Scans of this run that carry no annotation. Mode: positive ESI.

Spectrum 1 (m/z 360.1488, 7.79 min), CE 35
(324.745 100), (342.917 66), (342.090 23), (306.698 22), (288.791 19), (180.024 8), (293.274 8), (198.177 6), (323.962 5), (145.162 5),
(279.301 5), (351.221 4), (259.152 3), (162.998 2)

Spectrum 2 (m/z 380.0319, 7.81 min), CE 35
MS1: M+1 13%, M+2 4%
(311.910 100)

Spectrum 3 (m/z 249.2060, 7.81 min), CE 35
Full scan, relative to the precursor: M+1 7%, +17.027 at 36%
(173.018 100), (115.094 30), (117.072 14), (230.985 10), (175.047 7), (133.013 2)

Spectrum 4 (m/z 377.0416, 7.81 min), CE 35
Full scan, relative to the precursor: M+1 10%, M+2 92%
(308.960 100), (307.919 30)

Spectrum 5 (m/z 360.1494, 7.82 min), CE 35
(324.894 100), (342.902 58), (342.023 28), (306.863 20), (288.897 19), (324.098 18), (127.031 8), (316.062 8), (276.858 8), (348.310 7),
(179.924 6), (314.137 6), (288.020 6), (318.280 5), (196.006 4), (232.228 4), (163.080 4), (283.219 3), (345.356 3), (245.299 3),
(190.800 3), (248.038 3), (292.680 2), (237.993 2), (329.181 2), (339.392 2)

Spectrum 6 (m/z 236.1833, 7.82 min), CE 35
(86.113 100), (87.118 58)

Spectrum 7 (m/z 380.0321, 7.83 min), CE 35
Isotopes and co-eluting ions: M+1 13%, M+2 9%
(311.973 100)

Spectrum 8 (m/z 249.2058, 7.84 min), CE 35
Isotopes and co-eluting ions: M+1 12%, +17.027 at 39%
(173.003 100), (114.989 36), (117.067 15), (231.061 10), (174.959 8), (101.066 7)

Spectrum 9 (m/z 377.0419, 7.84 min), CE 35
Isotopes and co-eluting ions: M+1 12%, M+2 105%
(309.043 100), (307.992 32)

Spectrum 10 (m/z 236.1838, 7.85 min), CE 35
(166.175 100), (218.001 54), (180.175 32), (208.102 31), (190.148 22), (179.097 13), (176.144 10), (190.987 8), (151.123 7), (178.164 6),
(106.071 4), (165.200 4), (172.080 3), (82.090 3), (169.137 3), (205.953 3), (158.992 2), (227.023 2), (195.006 2)

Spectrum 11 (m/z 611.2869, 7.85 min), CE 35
(450.247 100), (399.206 76), (449.194 56), (398.253 51), (579.242 44), (397.263 35), (448.174 18), (438.289 15), (195.066 11), (367.237 11),
(366.244 10), (437.255 8), (196.121 8), (370.287 8), (436.416 6), (365.314 6), (369.175 6), (593.142 5), (594.301 4), (237.105 4),
(562.198 4), (368.195 3), (238.272 3), (174.194 3), (197.240 3), (566.211 3), (175.179 3), (236.102 3), (382.346 3), (414.006 3),
(225.137 2), (337.256 2), (192.096 2)

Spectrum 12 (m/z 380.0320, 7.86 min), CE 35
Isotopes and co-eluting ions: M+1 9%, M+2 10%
(311.966 100)

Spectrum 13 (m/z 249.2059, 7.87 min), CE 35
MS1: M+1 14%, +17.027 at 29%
(173.103 100), (115.071 32), (117.057 13), (231.009 8), (175.042 7), (101.126 6), (203.114 2)

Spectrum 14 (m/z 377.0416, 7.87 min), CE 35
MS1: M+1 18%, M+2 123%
(309.040 100), (308.047 30)

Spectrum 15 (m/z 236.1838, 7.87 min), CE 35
(86.098 100), (166.053 2)

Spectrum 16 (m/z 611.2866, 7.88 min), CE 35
(450.320 100), (399.359 79), (398.231 63), (449.261 53), (579.317 46), (397.200 28), (448.229 18), (438.292 13), (195.078 11), (367.293 10),
(236.246 8), (437.194 7), (370.234 7), (369.196 6), (196.072 6), (366.237 6), (365.328 6), (593.297 6), (368.249 5), (436.191 5),
(197.184 4), (594.224 4), (237.228 4), (578.373 4), (224.264 3), (336.184 2), (414.412 2)

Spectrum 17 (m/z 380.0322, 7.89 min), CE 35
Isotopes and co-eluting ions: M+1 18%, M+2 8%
(311.899 100)

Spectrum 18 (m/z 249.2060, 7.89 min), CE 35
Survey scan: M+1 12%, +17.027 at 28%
(173.140 100), (114.997 35), (117.116 15), (231.037 10), (174.971 9), (101.098 6), (203.181 3), (191.111 2)

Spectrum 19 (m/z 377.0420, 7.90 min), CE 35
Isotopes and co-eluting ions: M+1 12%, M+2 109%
(308.966 100), (307.961 30)

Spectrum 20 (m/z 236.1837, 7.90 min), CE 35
(87.098 100), (166.132 5), (180.222 3), (208.035 2)

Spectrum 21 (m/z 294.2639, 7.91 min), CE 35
(249.040 100), (248.095 21), (204.001 6), (247.058 6), (276.003 4), (173.036 3)

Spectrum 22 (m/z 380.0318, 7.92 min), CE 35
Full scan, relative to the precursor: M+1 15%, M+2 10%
(311.912 100)

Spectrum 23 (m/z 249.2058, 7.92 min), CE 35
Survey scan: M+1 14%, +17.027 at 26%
(173.022 100), (114.975 32), (117.125 14), (231.055 9), (175.137 8), (101.060 7), (203.124 3)

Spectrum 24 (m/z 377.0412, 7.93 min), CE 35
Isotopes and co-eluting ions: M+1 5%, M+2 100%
(308.954 100), (307.985 29)

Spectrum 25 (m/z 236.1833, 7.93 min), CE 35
(86.080 100), (87.105 58), (166.198 3)

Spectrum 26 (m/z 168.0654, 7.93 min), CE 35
(145.117 100), (150.169 33), (127.110 32), (126.062 16), (153.928 15), (140.160 15), (124.136 9), (122.089 8), (152.946 8), (109.060 6),
(159.166 6), (108.002 6), (86.107 4), (131.895 4), (116.132 3), (112.077 2), (138.991 2), (97.053 2)

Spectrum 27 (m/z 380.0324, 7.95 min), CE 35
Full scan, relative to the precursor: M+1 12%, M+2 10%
(311.968 100), (311.350 7)

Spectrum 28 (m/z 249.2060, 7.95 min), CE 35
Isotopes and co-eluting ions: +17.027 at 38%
(173.048 100), (115.003 37), (116.979 14), (231.106 10), (174.972 7), (101.113 7), (203.090 3)

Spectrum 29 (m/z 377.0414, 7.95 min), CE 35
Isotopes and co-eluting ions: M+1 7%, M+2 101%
(308.973 100), (308.036 36)

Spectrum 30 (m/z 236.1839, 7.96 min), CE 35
(86.080 100), (166.101 4), (208.179 2)

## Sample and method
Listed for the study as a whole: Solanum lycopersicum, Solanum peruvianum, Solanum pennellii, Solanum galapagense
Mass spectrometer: LTQ-FT (Thermo Fisher Scientific)
Run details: organism: Solanum habrochaites; cultivar: LA1777; tissue: fruit
Dataset: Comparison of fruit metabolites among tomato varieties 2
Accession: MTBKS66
